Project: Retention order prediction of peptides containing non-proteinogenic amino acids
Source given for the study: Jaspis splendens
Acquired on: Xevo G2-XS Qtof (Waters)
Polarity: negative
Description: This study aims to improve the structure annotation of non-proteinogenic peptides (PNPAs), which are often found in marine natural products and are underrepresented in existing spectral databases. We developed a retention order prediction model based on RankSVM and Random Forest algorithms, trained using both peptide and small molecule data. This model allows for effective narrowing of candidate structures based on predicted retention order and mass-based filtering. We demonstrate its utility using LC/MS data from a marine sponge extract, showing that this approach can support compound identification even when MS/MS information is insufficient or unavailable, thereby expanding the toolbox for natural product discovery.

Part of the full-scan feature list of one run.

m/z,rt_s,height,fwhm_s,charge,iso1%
601.066,329,1.6e3,2,-,-
317.032,329,3.5e4,4,1,16
299.022,329,1.4e5,4,1,16
302.041,329,2.4e4,5,-,-
271.026,329,2.0e3,3,-,-
179.000,329,1.0e4,6,1,11
207.998,329,8.9e2,1,-,-
957.035,329,8.8e2,2,-,-
617.067,329,7.6e2,1,-,-
151.005,329,2.6e3,8,-,-
619.077,329,1.9e3,3,-,-
163.003,329,1.2e3,2,-,-
169.015,329,7.6e3,7,-,-
191.000,329,2.9e3,4,1,12
655.993,329,1.2e3,2,1,58
319.037,329,9.1e2,3,-,-
273.041,330,8.2e2,2,-,-
615.048,330,8.9e2,2,-,-
651.068,330,8.7e2,3,-,-
331.008,330,9.9e2,2,-,-
197.010,331,9.4e2,6,-,-
206.995,331,4.2e3,6,-,-
604.082,331,1.0e3,1,-,-
225.042,333,1.7e3,2,-,-
603.088,333,9.6e2,1,1,46
315.015,334,8.4e2,2,-,-
253.052,335,1.6e3,8,-,-
300.026,336,1.2e3,1,-,-
206.995,337,9.0e2,3,-,-
253.049,337,9.1e2,2,-,-
300.034,337,9.0e2,1,-,-
317.034,339,2.4e3,1,-,-
299.022,340,2.6e3,4,-,-
169.019,340,7.6e2,1,-,-
178.997,341,9.4e2,1,1,14
299.017,342,1.2e3,1,-,-
302.038,345,9.8e2,2,-,-
178.998,345,9.7e2,3,-,-
211.026,346,3.2e3,3,-,-
347.042,346,1.3e3,3,-,-
179.000,346,1.2e3,2,-,-
302.040,346,1.3e3,3,1,15
299.024,346,7.5e2,1,-,-
479.217,347,2.8e3,4,-,-
317.029,348,8.3e2,4,-,-
302.042,348,1.0e3,1,-,-
479.230,349,9.8e2,0,-,-
317.034,352,1.7e3,1,-,-
302.040,352,1.7e3,3,1,14
179.003,353,9.4e2,1,-,-
253.052,353,1.4e3,5,-,-
178.998,353,1.0e3,2,-,-
116.926,353,8.4e2,1,-,-
317.031,353,2.2e3,3,1,14
300.022,353,1.1e3,2,-,-
276.980,354,1.4e3,4,-,-
177.057,354,2.3e4,3,1,12
299.021,354,5.9e3,3,1,26
169.014,354,1.0e3,2,-,-
438.044,354,3.0e3,3,-,-
302.038,354,1.8e3,2,-,-
276.984,354,1.6e3,1,-,-
133.066,355,4.6e3,3,1,13
116.929,355,9.9e2,4,-,-
649.086,355,8.2e2,1,-,-
317.030,356,1.7e3,1,1,16
302.042,356,9.0e2,1,-,-
253.053,357,8.3e2,3,-,-
301.036,366,2.1e3,12,-,-
665.112,368,1.2e3,1,-,-
665.118,369,1.9e3,3,-,-
225.040,369,1.2e3,1,1,13
225.043,370,1.0e3,1,-,-
116.929,373,1.1e3,2,-,-
116.931,374,8.8e2,3,-,-
242.181,378,1.1e3,1,-,-
281.082,378,1.1e3,2,-,-
242.177,378,1.4e3,3,-,-
281.085,379,8.5e2,1,-,-
301.045,382,9.4e2,2,-,-
301.036,384,1.2e3,1,-,-
301.038,386,1.3e3,2,-,-
299.018,387,1.0e3,2,-,-
301.041,388,1.2e3,1,-,-
301.037,389,1.3e3,2,-,-
116.929,391,8.8e2,7,-,-
255.068,391,3.1e3,3,-,-
301.044,392,7.7e2,1,-,-
301.036,392,1.1e3,4,-,-
299.022,394,8.4e2,4,-,-
281.084,395,2.1e3,3,1,22
619.068,397,2.1e3,1,1,32
619.078,397,2.8e3,4,-,-
301.036,398,1.3e3,7,-,-
620.078,398,8.9e2,1,-,-
533.121,401,9.0e2,2,-,-
619.077,402,2.2e3,2,-,-
299.021,407,1.4e4,4,-,-
301.036,407,1.5e3,3,-,-
719.001,407,1.1e3,3,-,-
